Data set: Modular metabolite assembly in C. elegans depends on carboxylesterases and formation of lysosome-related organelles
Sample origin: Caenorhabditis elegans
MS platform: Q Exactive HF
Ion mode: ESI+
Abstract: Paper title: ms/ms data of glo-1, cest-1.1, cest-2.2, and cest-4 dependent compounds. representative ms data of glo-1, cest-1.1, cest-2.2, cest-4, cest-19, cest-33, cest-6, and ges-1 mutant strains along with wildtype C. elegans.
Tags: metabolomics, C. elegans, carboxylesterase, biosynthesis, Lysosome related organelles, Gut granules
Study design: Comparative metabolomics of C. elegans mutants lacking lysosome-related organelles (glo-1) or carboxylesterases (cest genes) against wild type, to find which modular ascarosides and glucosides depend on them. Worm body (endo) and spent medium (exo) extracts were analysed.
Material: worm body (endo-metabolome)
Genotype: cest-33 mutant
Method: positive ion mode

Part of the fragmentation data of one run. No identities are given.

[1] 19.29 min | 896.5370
- Minor [≤ 5 %]: 69.070
- Moderate [5–30 %]: 67.054,71.073,79.054,81.069,91.052,93.066,95.082,104.102,124.998,184.073,623.503,713.436,828.550
- Major [> 30 %]: 86.095,146.982,645.485,769.477

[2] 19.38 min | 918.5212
- Minor [≤ 5 %]: 81.069,93.066,95.082,105.065,119.083,131.085,699.458
- Moderate [5–30 %]: 67.054,71.073,79.054,91.052,184.073,645.487,791.461,850.535
- Major [> 30 %]: 86.095,146.982,667.469

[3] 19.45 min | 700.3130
- Moderate [5–30 %]: 57.070,67.054,71.073,71.086,81.069,95.082,120.964,146.982,164.008,184.073,517.384,537.488,559.470,700.314
- Major [> 30 %]: 86.095,517.350,641.343,659.287

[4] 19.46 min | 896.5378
- Minor [≤ 5 %]: 69.070,104.102,124.998
- Moderate [5–30 %]: 67.054,71.073,79.054,81.069,91.052,93.066,95.082,184.073,623.503,713.436,828.551
- Major [> 30 %]: 86.095,146.982,645.485,769.477

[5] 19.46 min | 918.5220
- Minor [≤ 5 %]: 81.069,93.066,95.082,117.066,119.083,131.085
- Moderate [5–30 %]: 67.054,71.073,79.054,91.052,105.065,184.073,645.487,791.462,850.535
- Major [> 30 %]: 86.095,146.982,667.469

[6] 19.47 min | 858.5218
- Minor [≤ 5 %]: 79.054,547.339
- Moderate [5–30 %]: 67.054,71.073,81.069,91.052,95.082,124.998,585.488,675.459,675.496,731.461,790.535,799.488
- Major [> 30 %]: 86.095,146.982,184.073,607.469

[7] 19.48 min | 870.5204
- Minor [≤ 5 %]: 79.054,93.066,734.470
- Moderate [5–30 %]: 67.054,71.073,81.069,91.052,95.082,104.102,124.998,597.487,687.494,802.535
- Major [> 30 %]: 86.095,146.982,184.073,619.469,743.462

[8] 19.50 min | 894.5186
- Minor [≤ 5 %]: 835.472
- Moderate [5–30 %]: 67.054,71.073,79.054,81.069,91.052,93.066,95.082,124.998,621.487,711.420,711.481,826.535
- Major [> 30 %]: 86.095,146.982,184.073,643.469,767.461

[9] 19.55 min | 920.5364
- Minor [≤ 5 %]: 81.069,95.082,105.065,107.081,119.083,668.473
- Moderate [5–30 %]: 67.054,71.073,79.054,91.052,93.066,184.073,647.503,852.550
- Major [> 30 %]: 86.095,146.982,669.484,793.476

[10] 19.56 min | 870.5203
- Minor [≤ 5 %]: 93.066,104.102,734.470
- Moderate [5–30 %]: 67.054,71.073,79.054,81.069,91.052,95.082,124.998,597.487,687.494,802.535
- Major [> 30 %]: 86.095,146.982,184.073,619.469,743.461

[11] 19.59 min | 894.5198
- Minor [≤ 5 %]: 835.472
- Moderate [5–30 %]: 67.054,71.073,79.054,81.069,91.052,93.066,95.082,124.998,621.487,711.419,711.479,826.535
- Major [> 30 %]: 86.095,146.982,184.073,643.469,767.461

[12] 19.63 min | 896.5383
- Minor [≤ 5 %]: 69.070,104.102,105.065
- Moderate [5–30 %]: 67.054,71.073,79.054,81.069,91.052,93.066,95.082,184.073,623.503,713.436,828.550
- Major [> 30 %]: 86.095,146.982,645.484,769.477

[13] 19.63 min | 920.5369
- Minor [≤ 5 %]: 95.082,105.065,107.081,119.083,184.073,668.472
- Moderate [5–30 %]: 67.054,71.073,79.054,81.069,91.052,93.066,647.503,852.550
- Major [> 30 %]: 86.095,146.982,669.484,793.476

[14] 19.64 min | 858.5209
- Moderate [5–30 %]: 67.054,71.073,79.054,81.069,91.052,93.066,95.082,124.998,585.487,675.458,675.495,790.534,799.487
- Major [> 30 %]: 86.095,146.982,184.073,607.469,731.461

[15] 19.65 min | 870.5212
- Minor [≤ 5 %]: 71.086,104.102
- Moderate [5–30 %]: 67.054,71.073,79.054,81.069,91.052,95.082,124.998,597.487,687.493,734.470,802.535
- Major [> 30 %]: 86.095,146.982,184.073,619.469,743.461

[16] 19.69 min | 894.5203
- Minor [≤ 5 %]: 93.066,105.065,711.419
- Moderate [5–30 %]: 67.054,71.073,79.054,81.069,91.052,95.082,124.998,621.487,711.479,826.535
- Major [> 30 %]: 86.095,146.982,184.073,643.469,767.461

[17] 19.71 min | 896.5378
- Minor [≤ 5 %]: 69.070,104.102,105.065,713.436
- Moderate [5–30 %]: 67.054,71.073,79.054,81.069,91.052,93.066,95.082,184.073,623.503,828.550
- Major [> 30 %]: 86.095,146.982,645.485,769.477

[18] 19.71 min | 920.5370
- Minor [≤ 5 %]: 95.082,105.065,107.081,119.083,184.073,668.472
- Moderate [5–30 %]: 67.054,71.073,79.054,81.069,91.052,93.066,647.503,852.550
- Major [> 30 %]: 86.095,146.982,669.484,793.476

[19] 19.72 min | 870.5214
- Minor [≤ 5 %]: 93.066,104.102
- Moderate [5–30 %]: 67.054,71.073,79.054,81.069,91.052,95.082,124.998,597.487,687.495,734.470,802.535
- Major [> 30 %]: 86.095,146.982,184.073,619.469,743.462

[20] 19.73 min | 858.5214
- Moderate [5–30 %]: 67.054,71.073,79.054,81.069,91.052,93.066,95.082,124.998,585.488,675.459,799.487
- Major [> 30 %]: 86.095,146.982,184.073,607.469,675.495,731.461,790.534

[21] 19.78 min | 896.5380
- Minor [≤ 5 %]: 69.070,104.102,105.065,713.437
- Moderate [5–30 %]: 67.054,71.073,79.054,81.069,91.052,93.066,95.082,184.073,623.503,828.550
- Major [> 30 %]: 86.095,146.982,645.485,769.477

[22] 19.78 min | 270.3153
- Minor [≤ 5 %]: 71.086,74.060,85.100,88.074,102.086,102.122,116.104,184.206
- Moderate [5–30 %]: 57.070,186.222
- Major [> 30 %]: 270.315

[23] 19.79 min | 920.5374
- Minor [≤ 5 %]: 81.069,95.082,105.065,119.083,131.085,184.073,668.472
- Moderate [5–30 %]: 67.054,71.073,79.054,91.052,93.066,647.503,852.550
- Major [> 30 %]: 86.095,146.982,669.484,793.476

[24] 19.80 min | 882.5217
- Minor [≤ 5 %]: 105.065
- Moderate [5–30 %]: 67.054,69.070,71.073,79.054,81.069,91.052,93.066,95.082,184.073,573.355,609.487,699.457,814.535
- Major [> 30 %]: 86.095,146.982,631.469,755.461

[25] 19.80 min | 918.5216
- Minor [≤ 5 %]: 81.069,93.067,95.082,105.065,117.066,119.083,131.085,645.487
- Moderate [5–30 %]: 67.054,71.073,79.054,91.052,184.073,791.462,850.535
- Major [> 30 %]: 86.095,146.982,667.469

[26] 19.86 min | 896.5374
- Minor [≤ 5 %]: 69.070,104.102,105.065,713.437
- Moderate [5–30 %]: 67.054,71.073,79.054,81.069,91.052,93.066,95.082,184.073,623.503,828.550
- Major [> 30 %]: 86.095,146.982,645.485,769.477

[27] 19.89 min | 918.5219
- Minor [≤ 5 %]: 81.069,93.066,95.082,105.065,117.066,119.083,131.085,184.073
- Moderate [5–30 %]: 67.054,71.073,79.054,91.052,645.487,791.461,850.535
- Major [> 30 %]: 86.095,146.982,667.469

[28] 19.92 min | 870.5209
- Minor [≤ 5 %]: 71.086,93.067,124.998
- Moderate [5–30 %]: 67.054,71.073,79.054,81.069,91.052,95.082,184.073,597.488,687.495,734.470,802.535
- Major [> 30 %]: 86.095,146.982,619.469,743.462

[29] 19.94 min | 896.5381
- Minor [≤ 5 %]: 69.070,83.085,105.065,713.436
- Moderate [5–30 %]: 67.054,71.073,79.054,81.069,91.052,93.066,95.082,184.073,623.503,828.550
- Major [> 30 %]: 86.095,146.982,645.485,769.477

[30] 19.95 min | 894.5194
- Minor [≤ 5 %]: 105.065,835.471
- Moderate [5–30 %]: 67.054,71.073,79.054,81.069,91.052,93.066,95.082,124.998,621.487,711.479,826.535
- Major [> 30 %]: 86.095,146.982,184.073,643.469,767.461

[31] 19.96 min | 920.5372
- Minor [≤ 5 %]: 81.069,95.082,105.065,119.083,131.085,184.073,668.472
- Moderate [5–30 %]: 67.054,71.073,79.054,91.052,93.066,647.503,852.550
- Major [> 30 %]: 86.095,146.982,669.484,793.477

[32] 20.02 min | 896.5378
- Minor [≤ 5 %]: 69.070,93.066,104.102,105.065,713.437
- Moderate [5–30 %]: 67.054,71.073,79.054,81.069,91.052,95.082,184.073,623.503,828.550
- Major [> 30 %]: 86.095,146.982,645.485,769.477

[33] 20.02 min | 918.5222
- Minor [≤ 5 %]: 81.069,95.082,105.065,117.066,119.083,131.085
- Moderate [5–30 %]: 67.054,71.073,79.054,91.052,93.066,184.073,645.487,791.461,850.535
- Major [> 30 %]: 86.095,146.982,667.469

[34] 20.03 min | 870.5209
- Minor [≤ 5 %]: 79.054,104.102
- Moderate [5–30 %]: 67.054,71.073,81.069,91.052,93.067,95.082,124.998,597.488,687.495,734.470
- Major [> 30 %]: 86.095,146.982,184.073,619.470,743.462,802.535

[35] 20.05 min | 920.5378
- Minor [≤ 5 %]: 95.082,105.065,107.081,119.083,131.085,184.073
- Moderate [5–30 %]: 67.054,71.073,79.054,81.069,91.052,93.066,647.503,852.550
- Major [> 30 %]: 86.095,146.982,669.484,793.477

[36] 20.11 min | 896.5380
- Minor [≤ 5 %]: 69.070,105.065,119.083,713.437
- Moderate [5–30 %]: 67.054,71.073,79.054,81.069,91.052,93.067,95.082,184.073,623.503,828.551
- Major [> 30 %]: 86.095,146.982,645.485,769.477

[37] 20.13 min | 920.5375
- Minor [≤ 5 %]: 95.082,105.065,107.081,117.066,119.083,131.085
- Moderate [5–30 %]: 67.054,71.073,79.054,81.069,91.052,93.067,647.503,852.550
- Major [> 30 %]: 86.095,146.982,669.485,793.477

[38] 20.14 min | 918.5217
- Minor [≤ 5 %]: 81.069,95.082,105.065,117.066,119.083,131.085,645.487,735.479
- Moderate [5–30 %]: 67.054,71.073,79.054,91.052,93.066,791.462,850.535
- Major [> 30 %]: 86.095,146.982,667.469

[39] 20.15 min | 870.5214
- Minor [≤ 5 %]: 71.086,93.066,105.065,734.470
- Moderate [5–30 %]: 67.054,71.073,79.054,81.069,91.052,95.082,184.073,597.487,687.495,802.535
- Major [> 30 %]: 86.095,146.982,619.469,743.462

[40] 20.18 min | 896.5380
- Minor [≤ 5 %]: 83.085,105.065,184.073,713.437
- Moderate [5–30 %]: 67.054,69.070,71.073,79.054,81.069,91.052,93.066,95.082,623.503,828.550
- Major [> 30 %]: 86.095,146.982,645.485,769.477

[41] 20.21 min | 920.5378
- Minor [≤ 5 %]: 81.069,95.082,105.065,107.081,117.066,119.083,131.085
- Moderate [5–30 %]: 67.054,71.073,79.054,91.052,93.066,647.503,852.550
- Major [> 30 %]: 86.095,146.982,669.485,793.477

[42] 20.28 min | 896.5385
- Minor [≤ 5 %]: 69.070,90.974,105.065,713.438
- Moderate [5–30 %]: 67.054,71.073,79.054,81.069,91.052,93.067,95.082,184.073,623.503,828.551
- Major [> 30 %]: 86.095,146.982,645.485,769.477

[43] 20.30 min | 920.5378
- Minor [≤ 5 %]: 95.082,105.065,107.081,117.066,119.083,131.085
- Moderate [5–30 %]: 67.054,71.073,79.054,81.069,91.052,93.066,647.503,852.550
- Major [> 30 %]: 86.095,146.982,669.485,793.477

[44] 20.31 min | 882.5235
- Moderate [5–30 %]: 67.054,69.070,71.073,79.054,81.069,91.052,93.066,95.082,184.073,533.324,609.488,657.316,699.458,814.535
- Major [> 30 %]: 86.095,146.982,631.469,755.461

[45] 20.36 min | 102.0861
- Minor [≤ 5 %]: 56.050,60.064,60.081,72.045,72.081,74.060,84.080
- Moderate [5–30 %]: 58.065,59.073,74.097,87.066
- Major [> 30 %]: 102.086

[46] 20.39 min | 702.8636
- Minor [≤ 5 %]: 294.939
- Moderate [5–30 %]: 158.964,362.926
- Major [> 30 %]: 90.974,226.951

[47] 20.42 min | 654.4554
- Minor [≤ 5 %]: 57.070,69.070,83.049,84.043,98.056,138.055,144.066,147.117,337.023,339.106,340.110,392.241,581.243,622.366
- Moderate [5–30 %]: 226.069,410.251,637.305
- Major [> 30 %]: 654.455

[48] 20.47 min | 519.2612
- Minor [≤ 5 %]: 70.065,81.069,91.055,95.082,167.055,251.138,299.062,459.381,503.229
- Major [> 30 %]: 519.261

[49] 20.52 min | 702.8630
- Minor [≤ 5 %]: 294.939
- Moderate [5–30 %]: 158.964,362.926
- Major [> 30 %]: 90.974,226.951

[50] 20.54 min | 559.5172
- Minor [≤ 5 %]: 67.054,81.069,95.082,105.065
- Major [> 30 %]: 559.517

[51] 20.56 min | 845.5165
- Moderate [5–30 %]: 86.095,90.974,184.073,229.120,257.078,493.255,509.250,577.313,645.375,662.482,719.484,795.478,813.490,827.505
- Major [> 30 %]: 341.136,409.198,477.261,845.510

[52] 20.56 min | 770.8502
- Minor [≤ 5 %]: 86.095,430.914
- Moderate [5–30 %]: 184.073,294.939,362.926
- Major [> 30 %]: 90.974,158.964,226.951

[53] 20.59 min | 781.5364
- Moderate [5–30 %]: 86.095,124.998,185.077,257.078,272.102,357.167,475.282,493.292,519.308,561.355,749.511
- Major [> 30 %]: 184.073,425.230,545.324,613.386,681.448,763.526,781.537

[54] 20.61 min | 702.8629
- Minor [≤ 5 %]: 294.939
- Moderate [5–30 %]: 158.964,362.926
- Major [> 30 %]: 90.974,226.952

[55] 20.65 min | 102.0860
- Minor [≤ 5 %]: 56.050,60.064,60.081,72.045,72.081,74.060,84.080
- Moderate [5–30 %]: 58.065,59.073,74.097,87.066
- Major [> 30 %]: 102.086

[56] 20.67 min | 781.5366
- Moderate [5–30 %]: 86.095,124.998,185.077,257.078,272.102,357.167,493.292,519.308,561.355,613.386,655.432,681.448,749.511
- Major [> 30 %]: 184.073,425.230,545.323,763.526,781.537

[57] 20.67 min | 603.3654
- Minor [≤ 5 %]: 67.054,81.069,90.974,95.082,109.097,142.939,158.964,197.081,226.951,257.078,483.365,487.339,531.380,585.355,585.427
- Major [> 30 %]: 603.365

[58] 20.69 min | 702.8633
- Minor [≤ 5 %]: 294.939
- Moderate [5–30 %]: 158.964,362.926
- Major [> 30 %]: 90.974,226.951

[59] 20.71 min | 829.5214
- Moderate [5–30 %]: 67.054,81.069,124.998,185.077,341.136,409.199,477.261,493.256,624.507,645.485,770.481,797.495,811.511
- Major [> 30 %]: 86.095,146.982,184.073,646.488,829.521

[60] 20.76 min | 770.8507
- Minor [≤ 5 %]: 184.073,430.914
- Moderate [5–30 %]: 158.964,294.939,362.926
- Major [> 30 %]: 90.974,226.951
